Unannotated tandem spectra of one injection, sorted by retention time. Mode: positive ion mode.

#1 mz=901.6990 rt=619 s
87.045: 11; 284.273: 7; 438.288: 6; 449.066: 8; 615.421: 7; 616.466: 5; 621.415: 6; 737.488: 5; 821.054: 6; 878.600: 9; 879.113: 6; 897.625: 5; 897.675: 13; 897.973: 12; 898.304: 5; 898.674: 13; 899.124: 17; 899.619: 44; 899.693: 27; 899.960: 47; 900.127: 13; 901.697: 100

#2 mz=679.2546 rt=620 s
81.032: 9; 87.045: 9; 117.094: 9; 228.816: 9; 337.104: 53; 338.107: 14; 365.134: 100; 366.138: 27; 383.143: 13; 409.269: 10; 438.794: 8; 439.204: 29; 495.266: 40; 525.357: 8; 551.336: 20; 583.393: 9; 607.398: 15; 621.422: 10; 663.457: 41; 664.451: 22; 677.414: 58; 677.522: 10

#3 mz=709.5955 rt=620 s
284.266: 5; 287.093: 6; 365.139: 42; 366.140: 26; 425.255: 5; 427.244: 4; 607.392: 4; 663.452: 5; 686.805: 11; 687.471: 6; 687.806: 14; 705.803: 11; 706.148: 16; 706.482: 25; 706.590: 9; 706.815: 13; 707.164: 8; 707.488: 11; 707.546: 5; 707.581: 8; 707.963: 6; 709.596: 100

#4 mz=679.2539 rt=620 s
81.031: 11; 99.082: 8; 117.091: 11; 244.166: 10; 247.834: 10; 248.166: 8; 273.186: 8; 337.106: 51; 338.107: 15; 365.138: 100; 366.140: 19; 383.137: 13; 439.208: 9; 495.270: 14; 551.324: 21; 607.389: 8; 663.455: 39; 664.460: 28; 675.944: 18; 676.457: 10; 677.408: 59; 677.490: 8

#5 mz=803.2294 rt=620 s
81.029: 9; 117.092: 5; 157.126: 9; 227.128: 6; 229.143: 7; 244.166: 6; 273.260: 6; 363.918: 8; 496.831: 5; 563.364: 5; 719.988: 6; 735.482: 6; 737.505: 8; 759.520: 8; 799.555: 5; 799.632: 11; 800.536: 15; 800.617: 13; 800.888: 11; 801.224: 16; 801.578: 26; 803.220: 100

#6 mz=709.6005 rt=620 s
207.140: 5; 240.298: 5; 365.136: 92; 366.140: 26; 399.214: 6; 427.286: 6; 663.458: 8; 686.808: 24; 687.135: 14; 687.489: 5; 687.797: 11; 705.492: 7; 705.560: 6; 705.810: 14; 706.155: 47; 706.480: 28; 706.570: 8; 706.820: 34; 707.154: 13; 707.506: 19; 707.559: 13; 709.597: 100

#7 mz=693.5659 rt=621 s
81.031: 4; 87.043: 4; 99.080: 4; 117.089: 4; 145.085: 4; 149.098: 4; 157.121: 7; 175.132: 3; 345.239: 5; 385.230: 7; 389.250: 4; 453.303: 3; 505.332: 3; 530.378: 3; 689.543: 4; 690.465: 8; 690.532: 5; 691.135: 4; 691.460: 35; 691.583: 9; 691.789: 5; 693.568: 100

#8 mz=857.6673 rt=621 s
87.044: 7; 99.081: 8; 175.136: 13; 244.166: 7; 284.265: 14; 409.278: 9; 467.314: 7; 525.346: 7; 555.364: 8; 584.406: 7; 612.418: 8; 641.440: 8; 852.609: 7; 853.548: 7; 853.642: 12; 854.608: 17; 854.653: 12; 854.718: 8; 855.544: 6; 855.639: 8; 855.687: 11; 857.666: 100

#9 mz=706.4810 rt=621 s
87.042: 9; 247.164: 6; 261.167: 6; 283.260: 6; 286.853: 6; 296.194: 7; 365.136: 100; 366.137: 14; 418.269: 8; 669.943: 6; 686.741: 9; 686.806: 20; 687.144: 14; 703.538: 9; 703.573: 7; 703.607: 6; 703.813: 12; 703.882: 6; 704.155: 21; 704.471: 16; 704.609: 18; 706.481: 55

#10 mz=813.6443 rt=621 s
153.136: 7; 203.143: 6; 283.265: 12; 321.191: 6; 529.312: 6; 532.404: 8; 535.278: 11; 595.405: 8; 623.076: 6; 745.588: 10; 748.620: 6; 762.509: 8; 809.584: 34; 810.535: 8; 810.598: 24; 810.673: 7; 811.573: 23; 811.605: 34; 811.682: 21; 812.054: 30; 812.142: 6; 813.640: 100

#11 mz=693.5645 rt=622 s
87.043: 4; 101.070: 6; 101.096: 7; 159.138: 6; 311.281: 4; 337.112: 5; 363.253: 4; 385.234: 13; 386.240: 5; 413.272: 8; 669.164: 5; 690.112: 5; 690.340: 5; 690.431: 9; 690.471: 10; 690.523: 4; 690.758: 7; 691.457: 30; 691.530: 10; 691.577: 9; 691.808: 7; 693.565: 100

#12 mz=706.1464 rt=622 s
81.030: 8; 87.044: 27; 117.090: 14; 186.124: 8; 297.287: 7; 303.199: 6; 305.878: 8; 325.236: 7; 365.134: 100; 366.139: 17; 367.138: 7; 451.300: 7; 517.333: 7; 626.409: 7; 687.132: 7; 702.533: 16; 703.506: 8; 703.821: 8; 704.183: 6; 704.486: 23; 704.625: 11; 706.144: 72

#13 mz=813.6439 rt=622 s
186.123: 6; 245.157: 5; 283.261: 5; 337.106: 5; 461.840: 5; 527.336: 7; 529.348: 5; 535.265: 14; 613.490: 5; 641.513: 5; 747.551: 5; 778.521: 6; 809.594: 21; 809.949: 5; 810.578: 18; 810.629: 5; 810.679: 5; 810.915: 6; 811.598: 31; 811.664: 8; 812.052: 17; 813.644: 100

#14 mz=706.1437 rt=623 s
87.043: 15; 117.090: 10; 145.087: 4; 175.133: 4; 186.125: 5; 200.122: 4; 206.138: 5; 215.139: 6; 276.845: 4; 365.136: 84; 366.146: 5; 382.941: 4; 505.335: 4; 687.803: 6; 703.488: 6; 703.530: 8; 703.596: 6; 703.813: 10; 704.130: 12; 704.483: 16; 704.600: 4; 706.144: 100

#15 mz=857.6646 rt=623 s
101.072: 6; 186.122: 9; 283.265: 6; 284.265: 5; 331.217: 5; 447.284: 6; 467.311: 7; 525.346: 12; 554.367: 8; 612.902: 6; 641.436: 5; 693.565: 5; 795.545: 5; 803.222: 12; 853.567: 7; 853.626: 6; 853.710: 6; 854.591: 6; 854.618: 9; 854.669: 10; 855.646: 14; 857.669: 100

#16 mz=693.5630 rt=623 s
99.079: 8; 149.022: 7; 200.124: 11; 215.142: 11; 233.167: 9; 322.898: 8; 324.200: 8; 325.712: 7; 357.678: 10; 369.920: 7; 384.243: 8; 385.232: 22; 583.908: 7; 646.585: 7; 690.457: 20; 690.515: 8; 691.055: 10; 691.462: 74; 691.565: 15; 691.603: 16; 691.773: 19; 693.567: 100

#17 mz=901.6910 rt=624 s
87.042: 10; 157.121: 5; 283.260: 6; 284.271: 10; 345.232: 8; 467.298: 4; 559.508: 7; 583.401: 5; 615.418: 6; 621.410: 4; 732.644: 5; 816.069: 4; 878.594: 7; 897.685: 14; 898.331: 8; 898.671: 14; 898.957: 9; 899.273: 8; 899.610: 26; 899.744: 6; 899.955: 23; 901.692: 100

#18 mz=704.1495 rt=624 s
81.031: 17; 87.043: 28; 101.093: 19; 200.118: 13; 203.129: 15; 215.146: 14; 248.171: 16; 255.155: 13; 283.257: 14; 365.136: 100; 366.146: 19; 476.311: 11; 701.499: 22; 701.553: 16; 702.093: 13; 702.514: 26; 704.155: 44

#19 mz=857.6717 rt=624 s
117.090: 6; 157.125: 5; 283.260: 10; 345.231: 5; 351.224: 6; 409.272: 5; 438.295: 6; 467.301: 5; 545.350: 5; 563.423: 5; 583.391: 8; 612.411: 5; 670.441: 8; 796.542: 5; 802.897: 6; 853.601: 11; 853.699: 5; 854.602: 6; 855.565: 10; 855.628: 9; 855.709: 8; 857.666: 100

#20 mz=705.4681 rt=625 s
81.029: 8; 87.047: 8; 99.079: 4; 101.094: 4; 117.092: 5; 200.124: 11; 233.175: 7; 244.165: 8; 247.833: 4; 285.854: 5; 325.214: 4; 365.134: 41; 366.141: 12; 437.277: 5; 475.284: 5; 702.144: 5; 702.486: 6; 702.522: 5; 703.495: 7; 703.560: 6; 703.815: 27; 705.471: 100

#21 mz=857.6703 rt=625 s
117.092: 5; 175.136: 6; 283.260: 9; 284.262: 8; 293.213: 4; 363.922: 5; 438.282: 9; 467.311: 5; 554.866: 4; 583.891: 4; 613.422: 5; 738.516: 5; 795.546: 6; 802.896: 9; 803.229: 5; 853.597: 8; 853.694: 7; 854.669: 7; 854.723: 7; 855.640: 11; 855.917: 6; 857.668: 100

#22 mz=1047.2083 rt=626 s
81.028: 2; 82.021: 2; 87.044: 7; 236.141: 2; 356.216: 2; 389.269: 2; 563.354: 2; 563.391: 2; 659.424: 2; 795.539: 2; 960.648: 2; 1023.719: 5; 1024.195: 5; 1024.708: 5; 1025.226: 4; 1043.012: 3; 1043.271: 4; 1044.230: 20; 1044.730: 16; 1045.228: 10; 1045.272: 6; 1047.206: 100

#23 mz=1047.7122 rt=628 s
87.044: 5; 203.133: 2; 244.170: 2; 313.202: 2; 316.211: 3; 341.189: 3; 417.257: 2; 708.457: 2; 911.639: 2; 1023.706: 5; 1024.203: 6; 1024.711: 3; 1027.710: 2; 1038.661: 2; 1043.811: 2; 1044.224: 14; 1044.726: 15; 1045.236: 21; 1045.745: 10; 1045.808: 4; 1046.121: 2; 1047.714: 100

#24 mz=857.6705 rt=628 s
81.030: 3; 99.083: 3; 117.089: 3; 283.264: 4; 284.269: 4; 409.271: 2; 447.285: 5; 467.309: 4; 496.323: 3; 505.338: 3; 525.849: 4; 546.368: 3; 554.372: 4; 569.347: 2; 795.556: 3; 802.897: 3; 853.618: 5; 853.711: 5; 854.640: 5; 855.627: 3; 855.703: 6; 857.668: 100

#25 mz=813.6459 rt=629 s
99.082: 2; 175.137: 2; 203.108: 2; 249.143: 2; 255.161: 3; 272.213: 2; 283.264: 6; 452.304: 2; 459.322: 2; 503.316: 2; 529.352: 2; 560.543: 2; 650.525: 2; 809.542: 3; 809.679: 5; 810.083: 3; 810.705: 3; 811.601: 11; 811.652: 13; 811.731: 3; 812.051: 7; 813.640: 100

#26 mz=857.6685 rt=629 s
267.181: 3; 283.266: 4; 284.269: 3; 313.192: 3; 438.285: 3; 467.313: 4; 496.332: 4; 505.337: 3; 554.859: 3; 555.377: 3; 612.422: 3; 670.954: 4; 699.476: 4; 803.220: 3; 853.580: 5; 853.716: 6; 854.608: 5; 854.704: 4; 855.608: 5; 855.643: 6; 855.683: 5; 857.670: 100

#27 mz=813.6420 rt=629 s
87.045: 5; 100.126: 2; 283.268: 2; 284.269: 4; 305.159: 3; 315.203: 3; 529.353: 2; 649.427: 2; 809.542: 3; 809.611: 2; 809.682: 2; 810.648: 3; 810.942: 2; 811.151: 3; 811.310: 3; 811.594: 8; 811.671: 7; 811.752: 4; 811.904: 2; 811.961: 3; 812.064: 4; 813.640: 100

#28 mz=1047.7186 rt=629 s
81.031: 2; 87.042: 3; 175.136: 3; 203.126: 2; 226.949: 2; 233.178: 2; 417.241: 2; 795.555: 2; 796.554: 2; 1002.042: 2; 1023.694: 6; 1024.172: 3; 1024.701: 5; 1025.233: 2; 1044.221: 13; 1044.366: 2; 1044.730: 17; 1045.232: 9; 1045.733: 12; 1045.987: 3; 1046.174: 2; 1047.718: 100

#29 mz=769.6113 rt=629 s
81.071: 3; 101.070: 7; 165.098: 4; 169.108: 4; 336.852: 3; 441.320: 3; 456.315: 3; 482.323: 8; 485.298: 3; 485.341: 3; 486.327: 4; 487.304: 6; 558.842: 4; 559.347: 3; 702.639: 3; 725.758: 3; 748.788: 3; 762.206: 3; 765.596: 11; 766.615: 7; 767.595: 10; 769.619: 100

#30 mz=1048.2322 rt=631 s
87.043: 6; 117.093: 4; 203.134: 3; 331.200: 2; 589.382: 2; 719.494: 2; 738.504: 2; 795.547: 2; 853.604: 3; 911.629: 3; 1018.349: 2; 1023.702: 8; 1024.211: 10; 1024.659: 3; 1024.711: 6; 1044.230: 14; 1044.724: 19; 1045.235: 20; 1045.747: 19; 1046.247: 8; 1046.708: 63; 1048.225: 100

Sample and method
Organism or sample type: Homo sapiens
Acquired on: maXis
Study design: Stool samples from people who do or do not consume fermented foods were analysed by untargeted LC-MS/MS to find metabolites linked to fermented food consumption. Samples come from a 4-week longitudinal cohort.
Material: feces
Study: Danone fermentation study
Keywords: fecal, fermentation, fermented foods
MassIVE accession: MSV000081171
